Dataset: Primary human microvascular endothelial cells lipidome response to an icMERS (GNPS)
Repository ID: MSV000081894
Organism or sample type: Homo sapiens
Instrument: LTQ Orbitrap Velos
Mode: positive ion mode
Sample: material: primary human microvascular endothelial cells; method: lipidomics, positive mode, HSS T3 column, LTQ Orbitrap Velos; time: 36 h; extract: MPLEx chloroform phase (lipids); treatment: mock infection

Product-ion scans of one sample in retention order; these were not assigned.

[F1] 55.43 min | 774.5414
184.0995/47  292.3628/27
385.3258/350  390.3209/999
390.9418/30  508.3209/21
633.6377/53  756.6713/128

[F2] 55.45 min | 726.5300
266.3095/26  267.2554/27
361.2908/192  362.2886/326
363.3616/210  364.2900/770
365.2629/999  366.2596/491
707.5837/125  708.5536/341

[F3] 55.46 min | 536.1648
149.0452/562  221.0849/147
223.0641/116  281.0515/999
299.0622/902  326.9661/115
341.0185/150  344.9770/219
359.0289/150  415.0372/567

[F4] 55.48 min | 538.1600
149.0450/863  151.0417/210
281.0511/786  282.0516/397
283.0484/999  299.0619/746
300.0624/368  301.0591/858
346.9736/279  417.0351/950

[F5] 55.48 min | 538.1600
281.0413/81  282.0627/43
283.0511/117  298.9658/24
300.0539/12  301.0350/27
504.2449/30  505.1212/413
519.4660/12  521.0988/999

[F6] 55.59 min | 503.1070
147.0658/222  149.0450/999
221.0845/204  281.0512/790
299.0619/735  326.9659/240
341.0184/188  344.9766/459
359.0283/167  415.0367/520

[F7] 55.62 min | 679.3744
153.1302/15  305.3025/234
321.9923/438  323.2960/999
340.4053/15  371.0494/16
623.3740/198  660.0362/23
661.5342/216  662.3701/714

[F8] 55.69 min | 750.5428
266.3279/35  361.3271/258
362.4233/14  364.2995/810
387.3391/437  390.2861/999
391.0219/31  510.3406/20
609.5784/201  732.6304/257

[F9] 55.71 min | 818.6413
184.0588/870  552.4503/95
631.7233/39  632.6431/72
633.6658/854  676.7929/19
677.6675/999  758.6998/33
759.6451/276  760.7578/415

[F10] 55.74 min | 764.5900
124.9999/40  127.0042/13
184.0736/999  185.0772/420
186.0779/419  187.0813/94
188.0828/13

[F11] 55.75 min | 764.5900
184.0783/999  185.0834/499
186.0908/525  187.1229/131
188.1762/26  480.5173/11
499.4147/13  526.5928/14
705.5159/15  721.5847/30

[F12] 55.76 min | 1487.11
718.6824/354  719.8612/158
768.7245/502  794.5692/220
795.8312/130  884.4987/150
910.6736/999  933.8792/128
980.5593/348  1444.3313/192

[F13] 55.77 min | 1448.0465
361.2881/87  364.2828/228
484.4226/17  583.5549/116
706.6229/44  724.5850/999
946.2584/32  946.9189/180

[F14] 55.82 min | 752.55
362.2768/323  364.2608/460
365.2810/620  366.2705/272
388.3170/285  389.3504/242
390.3053/731  391.2902/999
392.2705/597  734.6243/593

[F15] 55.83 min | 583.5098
201.1618/69  203.2514/75
269.2889/180  277.3043/81
279.2927/999  285.2951/156
491.4951/134  527.4231/572
547.5939/70  565.5541/320

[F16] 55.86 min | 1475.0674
364.2148/262  387.4617/286
390.2372/261  391.2918/241
707.8223/442  725.6794/314
750.7075/402  751.6078/999
769.5836/792  974.0194/261

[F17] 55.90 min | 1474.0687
361.3199/359  390.2699/999
688.7422/270  706.6666/777
714.5773/345  724.5649/820
750.8304/450  769.0249/446
774.6042/251  1134.7845/269

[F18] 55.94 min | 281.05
149.1432/132  150.1487/160
151.1275/186  205.1645/343
206.1256/455  207.1332/999
221.2694/85  225.1279/48
253.2028/45  263.2645/520

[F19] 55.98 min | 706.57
124.9999/14  184.0736/999
266.2846/305

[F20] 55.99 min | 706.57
184.0447/999  266.3170/643
268.3249/34  420.3376/29
552.5941/15  650.5093/13
663.6040/18  689.8075/11

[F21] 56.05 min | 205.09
120.9454/895  160.8809/887
195.7883/752  205.0873/999

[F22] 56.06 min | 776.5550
292.3058/24  386.4708/19
387.3428/411  388.3253/26
390.2942/999  391.2704/29
510.3056/18  591.6028/44
635.5822/285  758.6538/140

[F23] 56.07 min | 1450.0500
361.3189/129  364.2928/360
365.2794/168  584.5367/128
724.6580/636  725.6557/999
726.6256/605  750.6552/94
947.9347/202  948.8949/193

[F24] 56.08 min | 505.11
221.1570/128  281.0530/625
282.0608/400  283.1164/999
299.0812/171  301.0933/353
343.1046/191  417.0737/753
445.3724/230  487.4910/428

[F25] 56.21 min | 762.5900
184.0655/999  185.0737/286
186.0940/113  378.3579/43
385.3075/20  744.5876/12

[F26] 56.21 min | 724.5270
266.3302/32  361.3492/327
364.3019/999  364.9053/26
484.3573/14  583.6913/30
706.6397/150

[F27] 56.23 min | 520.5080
252.3105/22  256.2891/37
264.3069/999  282.2643/87
490.5378/128  502.5184/739
503.1806/18  504.0687/16

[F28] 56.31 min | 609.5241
269.3326/319  279.3198/895
285.2420/237  287.3504/258
305.3200/999  355.0146/218
517.5463/349  553.3767/747
591.6685/937  592.6446/305

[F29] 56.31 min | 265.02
264.1837/6  264.2090/7
264.2220/7  264.2688/999
264.3260/6  265.0201/719
265.2719/218

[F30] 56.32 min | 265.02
123.1616/97  133.1443/42
137.0022/74  149.1508/265
153.1875/43  175.0950/46
205.1163/58  219.2326/45
237.2667/37  247.2515/999

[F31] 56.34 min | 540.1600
149.0450/660  151.0416/433
282.0515/314  283.0485/980
284.0487/352  285.0458/419
301.0591/999  302.0607/313
303.0562/379  419.0331/827

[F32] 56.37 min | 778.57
93.0699/141  95.0853/151
121.1014/119  184.0737/746
292.3017/137  293.3029/140
387.2897/468  388.2924/999
389.2962/623  391.2795/155

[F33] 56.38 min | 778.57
293.3489/26  387.3654/218
388.3542/427  389.3795/309
390.3504/702  391.3341/999
392.3168/530  637.6898/683
759.7177/50  760.7429/318

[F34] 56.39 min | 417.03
123.1172/78  291.1088/59
318.3173/90  328.9637/606
344.9747/141  345.9774/128
346.9738/999  412.9736/62
417.0356/464

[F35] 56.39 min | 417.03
137.1627/182  179.1004/147
327.3811/203  328.2411/243
329.1904/999  330.0619/171
346.9514/575  357.3369/157
361.3120/196  398.8802/300

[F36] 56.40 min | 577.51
135.1235/85  137.0825/87
151.1169/92  237.2151/80
239.2526/453  247.2682/197
265.2414/999  321.3112/220
503.5182/195  559.6746/232

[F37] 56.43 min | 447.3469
99.0851/211  140.1788/22
141.0927/859  148.9819/98
167.1635/19  289.0754/999
307.2376/404  335.3003/17
429.4983/17  430.9201/13

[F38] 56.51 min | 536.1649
147.0659/112  149.0450/597
221.0848/139  223.0637/119
281.0513/999  299.0620/922
341.0179/153  344.9767/212
359.0286/154  415.0370/569

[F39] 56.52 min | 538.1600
149.0450/618  281.0511/692
282.0517/265  283.0482/824
299.0616/637  300.0626/272
301.0591/750  346.9728/161
361.0276/186  417.0350/999

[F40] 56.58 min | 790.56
124.9995/21  164.0080/14
184.0735/999  185.0771/398
186.0780/401  187.0815/80
188.0824/12  605.5508/14
649.5155/27

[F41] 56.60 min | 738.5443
91.0540/473  93.0697/383
95.0853/402  105.0697/383
119.0855/491  129.0547/356
133.1012/365  280.3000/999
361.2740/536  378.2769/465

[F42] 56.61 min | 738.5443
280.3134/22  350.2733/71
361.3068/272  364.2772/14
378.2931/999  379.0817/11
389.3306/36  390.3112/35
597.5535/25  720.6145/168

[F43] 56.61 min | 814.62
125.0000/46  184.0737/999
185.0773/230  186.0780/111
187.0816/11  673.5186/26

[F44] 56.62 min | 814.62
184.0155/999  185.0307/241
186.0255/92  187.0317/10
629.6931/19  673.5804/113
771.5702/135

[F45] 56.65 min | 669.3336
195.2232/10  277.2754/132
295.2851/975  340.0029/367
340.6604/10  613.5400/24
649.3779/12  650.5840/39
652.2465/999  652.9109/13

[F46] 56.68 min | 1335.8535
628.7458/223  646.9382/243
810.8340/470  812.0334/497
812.7652/578  952.9611/213
971.7052/200  1114.8589/999
1173.9287/439  1318.0502/459

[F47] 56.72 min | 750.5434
91.0541/86  119.0856/110
133.1014/81  184.0736/999
185.0774/194  292.3004/93
361.2742/319  364.2618/99
387.2899/480  390.2769/147

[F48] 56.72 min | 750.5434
184.1181/150  185.1128/38
359.2910/40  361.3207/251
364.3063/662  387.3521/318
390.3320/999  392.3497/153
609.5991/64  732.6678/268

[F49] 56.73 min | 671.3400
179.0269/14  295.3296/478
312.3443/17  340.0639/134
341.1018/75  342.0519/182
529.4540/16  594.4495/15
652.8298/61  654.2926/999

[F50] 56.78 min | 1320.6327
610.8062/298  629.6375/699
630.7072/404  810.7148/666
811.7568/441  954.8308/499
955.7155/273  1116.0007/318
1116.9281/915  1117.8849/999

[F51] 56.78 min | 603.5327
95.0854/852  97.1011/450
109.1012/601  121.1013/599
123.1170/250  135.1171/629
149.1328/333  247.2425/252
265.2530/571  603.5355/999

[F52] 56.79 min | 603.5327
135.1127/80  149.1631/75
163.1720/55  165.1665/45
247.2827/216  265.2533/999
321.3372/249  529.5851/182
547.5554/39  585.6508/103

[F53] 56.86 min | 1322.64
810.7134/683  811.7828/758
812.7751/786  813.8583/999
966.6525/354  1117.0504/307
1119.0493/451  1124.2134/293
1144.7415/375  1269.5614/375

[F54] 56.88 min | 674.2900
281.1582/244  339.8231/95
342.0264/148  355.3904/180
364.2946/342  392.3534/98
487.2858/120  655.6815/689
656.7003/999  657.4263/609

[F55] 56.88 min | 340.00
91.0084/82  104.0165/45
105.0244/73  121.0194/63
130.9916/999  196.9836/172
218.9858/38  230.0212/85
263.0126/41  276.0431/831

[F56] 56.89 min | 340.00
104.1209/193  131.1249/81
196.9953/97  218.9375/112
263.1559/291  276.1612/999
321.3186/135  322.2960/540
323.3934/87  331.2242/89

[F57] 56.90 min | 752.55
364.2922/229  365.2836/268
366.2787/121  388.3099/112
389.3189/90  390.2964/283
391.2856/132  392.3082/132
611.5519/999  734.5929/174

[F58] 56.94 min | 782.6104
184.0491/999  496.5236/14
599.5662/98  627.6281/28
640.8040/43  641.6358/591
705.6380/65  706.7252/55
723.5395/510  739.5498/43

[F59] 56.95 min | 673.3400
279.3317/58  295.3620/107
297.3715/277  342.1181/107
343.1369/55  484.4051/50
512.5894/117  654.8105/141
656.1302/999  656.9341/58

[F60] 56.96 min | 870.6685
184.0538/118  683.7957/29
684.7693/66  685.7137/999
686.3425/22  729.7540/48
810.6270/47  811.7325/36
812.7362/337  852.8174/37

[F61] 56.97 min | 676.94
364.3720/122  367.3646/197
369.4399/190  535.5068/62
537.4366/61  565.4163/113
620.4393/84  621.4315/999
658.6450/332  659.6932/254

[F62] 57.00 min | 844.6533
90.0241/18  95.0852/26
109.1015/27  124.9999/24
184.0735/999  281.2478/672
309.2787/666  352.2812/25
611.7238/18  659.5947/262

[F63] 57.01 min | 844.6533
184.1147/25  281.2212/93
309.2418/122  657.6577/21
659.6132/999  660.4850/15
703.6085/89  785.6010/31
786.6523/171

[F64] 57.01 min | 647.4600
479.2737/10  535.3342/598
591.3967/999  647.4600/462

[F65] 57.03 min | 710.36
267.3037/999  297.2889/409
311.3116/337  401.4130/202
464.3524/179  653.3922/514
654.4506/556  667.5846/382
691.9199/215  692.9733/786

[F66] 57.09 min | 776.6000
184.0932/623  185.0855/178
364.3115/135  387.3720/331
390.2989/999  413.4456/61
416.3535/195  418.3480/57
635.7192/53  758.6835/196

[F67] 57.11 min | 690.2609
184.0737/999  227.1996/61
231.1745/104  255.2317/95
283.2624/111  444.2427/46
577.3413/114  578.3485/212
634.4115/120  672.6771/51

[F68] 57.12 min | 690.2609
184.1104/308  364.3600/134
365.3668/175  443.4302/170
549.6291/765  567.3894/152
633.4755/999  634.5469/754
671.7205/339  672.7025/442

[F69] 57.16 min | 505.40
193.1335/92  235.1848/73
416.8508/61  447.4473/96
449.5153/116  459.4650/74
469.4469/84  486.5690/83
487.5790/999  488.4411/62

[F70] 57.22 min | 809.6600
184.0397/999  185.0019/30
625.6005/29  626.6369/43
668.5244/15  749.5458/192
750.5792/164  751.5209/25
791.0511/12  791.7662/101

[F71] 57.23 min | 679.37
305.3118/153  322.0019/999
323.3037/817  340.3695/15
567.3834/43  622.3434/25
623.4755/196  660.8060/68
661.7183/305  662.3939/947

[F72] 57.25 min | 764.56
184.0643/155  185.0412/44
361.2670/127  376.3131/44
378.2789/999  387.2945/487
404.2886/581  579.5526/111
623.5452/143  746.6024/244

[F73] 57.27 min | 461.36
85.0877/460  99.1057/489
141.0967/879  149.1002/198
155.1268/680  289.1732/999
303.1100/882  307.1636/485
321.2161/406  443.4949/476

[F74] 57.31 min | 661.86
184.0735/31  319.3275/31
405.2094/32  443.3577/32
446.5135/33  493.2470/49
549.3128/556  550.3149/118
605.3756/999  606.3784/288

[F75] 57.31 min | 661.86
269.2491/26  549.3723/144
550.4502/50  603.8137/19
605.4562/999  606.4733/381
615.7232/16  625.7211/28
643.7112/211  644.7274/94

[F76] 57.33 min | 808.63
184.0437/999  625.5645/223
653.6645/27  666.6486/55
667.6202/132  748.6566/35
749.5839/960  750.5722/41
764.5265/31  765.5856/37

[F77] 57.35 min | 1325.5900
540.8275/145  581.7123/84
628.7269/105  744.6649/112
760.6926/101  771.8425/80
774.7327/162  786.8152/999
787.6613/400  1239.8351/82

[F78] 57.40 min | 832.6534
125.0001/31  146.9821/131
184.0736/999  269.2477/89
309.2788/89  369.2112/70
627.5331/48  649.5141/298
649.6096/27  773.4928/39

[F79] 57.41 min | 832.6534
184.1065/89  269.2395/51
309.3052/46  647.6301/158
649.6395/171  691.6958/152
773.6246/999  774.7594/113
789.6249/176  814.8489/41

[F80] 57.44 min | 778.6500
184.0428/115  387.3232/155
388.3391/268  389.3405/194
390.3054/541  391.3032/726
392.2820/411  421.3966/108
637.6115/999  760.6070/284

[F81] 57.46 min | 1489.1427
604.6224/240  720.6515/619
721.7335/749  744.6683/981
745.6305/999  768.6465/537
769.6718/517  770.7126/387
771.7509/528  1430.2219/191

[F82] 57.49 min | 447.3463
149.1395/73  167.0270/21
287.8247/11  289.1349/999
289.8072/13  307.2231/344

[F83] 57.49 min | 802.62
184.0614/999  185.0387/212
186.0793/79  387.2603/43
390.2640/385  413.2930/143
416.3068/98  442.2908/231
617.6027/87  784.5308/116

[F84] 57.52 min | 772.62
184.0640/999  185.0302/220
186.0495/79  629.6658/72
630.6592/84  631.6339/629
648.7130/14  712.6305/25
713.6428/26  729.6456/85

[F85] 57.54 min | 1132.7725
309.3650/87  628.6515/920
646.6685/132  720.7905/80
721.7809/72  790.6461/100
808.6292/54  952.8205/276
970.7952/123  1114.7642/999

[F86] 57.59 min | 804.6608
95.0852/19  98.9844/20
120.9659/25  125.0000/59
164.0085/21  184.0735/999
185.0772/285  186.0779/292
187.0812/63  663.5284/18

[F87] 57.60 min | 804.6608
184.0999/100  416.3248/44
443.3542/53  605.6976/57
619.6621/999  663.6647/453
745.6539/72  746.7020/133
761.6578/57  786.7704/106

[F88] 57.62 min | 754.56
364.3207/799  365.2982/999
366.2740/429  389.3710/243
390.3468/582  391.3188/475
392.2999/80  613.6405/365
735.6606/89  736.6492/397

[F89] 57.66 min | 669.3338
181.2262/17  277.2823/101
295.2787/999  340.0223/297
613.5654/18  648.6315/16
649.9720/30  650.8286/77
652.2369/900  652.9997/21

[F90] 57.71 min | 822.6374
184.0641/999  185.0172/33
186.1362/10  283.2724/20
508.3889/19  639.5853/137
679.6580/15  680.6880/37
681.6339/248  763.5664/548

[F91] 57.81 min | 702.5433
266.3134/14  313.3106/197
339.3329/189  364.2896/659
365.0348/16  390.3031/999
561.5566/25  684.6064/217

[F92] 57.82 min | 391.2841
113.1183/283  121.1437/11
149.0276/999  167.0507/215
261.0496/128  279.0992/822
279.7502/21  292.2765/129
293.3435/77  373.3282/50

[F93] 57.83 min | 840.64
184.0397/999  185.0554/211
186.0410/82  576.5959/13
655.6268/622  742.7582/38
781.6179/39  822.8231/21

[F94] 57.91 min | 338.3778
139.1128/50  195.0915/50
212.2696/70  254.3138/76
265.1165/63  266.9748/35
268.2905/61  282.2420/64
320.3627/145  321.3253/999

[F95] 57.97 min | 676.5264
266.2928/13  285.2422/14
313.2906/245  364.2650/999
364.9973/20  392.2960/79
658.5579/153

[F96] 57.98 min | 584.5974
296.3313/730  454.4621/387
468.4776/444  482.4937/411
496.5093/375  510.5251/362
524.5405/278  538.5560/221
566.5879/330  584.5983/999

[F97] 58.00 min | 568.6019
532.6824/79  533.7509/37
549.7792/50  550.6805/999
551.6565/397

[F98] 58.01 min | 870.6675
95.0854/58  109.1013/37
123.1166/16  124.9999/22
184.0735/458  307.2634/592
309.2789/999  685.6133/60
687.6149/19  870.6696/26

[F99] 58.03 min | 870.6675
184.0763/33  307.2548/367
307.9414/29  309.2615/685
684.7746/37  685.6926/999
729.6999/188  811.8046/95
812.8018/198  853.7525/32

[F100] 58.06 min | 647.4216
423.1724/63  479.2346/368
535.2971/769  591.3606/999
647.4229/668

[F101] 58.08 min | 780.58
293.2928/24  390.3574/927
391.2869/999  392.2714/412
393.2849/25  394.3263/33
639.6332/175  737.5998/36
761.7011/75  762.6572/255

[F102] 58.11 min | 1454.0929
364.2352/206  389.3090/136
390.2703/91  561.5078/58
611.5625/86  702.5444/346
734.6227/47  752.5638/999
924.9619/87  974.7734/73

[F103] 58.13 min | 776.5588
184.0843/11  294.3456/30
385.2824/356  392.2643/999
392.9211/22  508.3415/19
635.5229/52  758.6063/129

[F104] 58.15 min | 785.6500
184.0664/999  185.0315/17
601.6002/44  602.5696/49
644.7478/14  724.9747/16
725.6743/274  726.5921/302
767.7357/145

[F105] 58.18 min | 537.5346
253.2983/58  271.2589/17
281.3450/999  282.2806/196
299.3175/314  299.9694/13
309.3777/71  327.3545/27
519.6138/137  520.2491/29

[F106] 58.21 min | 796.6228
184.0457/999  185.0548/23
510.5429/12  653.6454/40
654.7257/195  655.6098/999
656.2102/18  736.5993/22
737.5937/15  779.5136/12

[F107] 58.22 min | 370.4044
352.4112/999

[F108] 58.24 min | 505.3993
123.1240/145  137.0228/169
193.2143/121  252.7625/73
281.2869/83  351.4082/78
365.3571/83  447.4068/72
486.5474/85  487.5214/999

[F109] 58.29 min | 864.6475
184.0500/999  255.2011/232
283.2650/203  311.2908/324
582.4195/18  600.5238/16
679.6712/108  747.7825/28
804.6031/14  805.5529/28

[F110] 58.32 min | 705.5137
184.0637/269  365.3155/78
366.3142/99  367.3319/76
392.3563/58  563.5818/138
564.6605/206  565.6257/999
647.5312/85  688.7151/113

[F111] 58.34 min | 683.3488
291.2639/155  309.2589/999
339.9567/306  370.3892/37
536.5913/42  537.5976/30
626.5849/29  627.5536/120
665.0509/78  666.2377/903

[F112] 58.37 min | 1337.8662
630.7176/425  648.8083/215
770.7476/223  772.7325/999
810.7298/194  954.8981/264
1116.8912/654  1134.8020/215
1175.8403/181  1319.8329/352

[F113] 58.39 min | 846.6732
184.0707/311  564.1259/40
659.7019/45  660.6826/79
661.6674/648  705.6171/999
786.5204/30  787.6286/135
788.6774/167  828.6050/18

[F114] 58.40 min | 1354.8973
566.7929/127  567.6246/99
770.7244/20  771.7117/16
786.8260/28  788.6783/999
789.6682/571  797.8440/20
813.8757/14  814.7155/19

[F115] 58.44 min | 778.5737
364.3234/29  387.3736/39
389.4668/462  390.3263/999
390.9457/33  392.3268/94
393.3551/42  418.3360/61
637.6436/263  760.7010/172

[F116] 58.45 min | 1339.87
566.8807/105  771.9932/95
772.7519/999  773.8684/280
774.7361/118  788.7821/615
956.9940/182  1118.1362/172
1119.0045/341  1322.1534/229

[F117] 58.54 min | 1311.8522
524.7224/76  604.7057/71
746.6181/747  772.6151/415
773.8082/152  774.6967/69
788.7590/999  928.8943/76
1108.8497/76  1294.0085/252

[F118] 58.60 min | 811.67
184.0912/999  184.8835/16
440.6587/14  605.7163/12
627.6669/149  628.7231/118
751.6498/749  752.6451/527
753.7157/47  793.7659/201
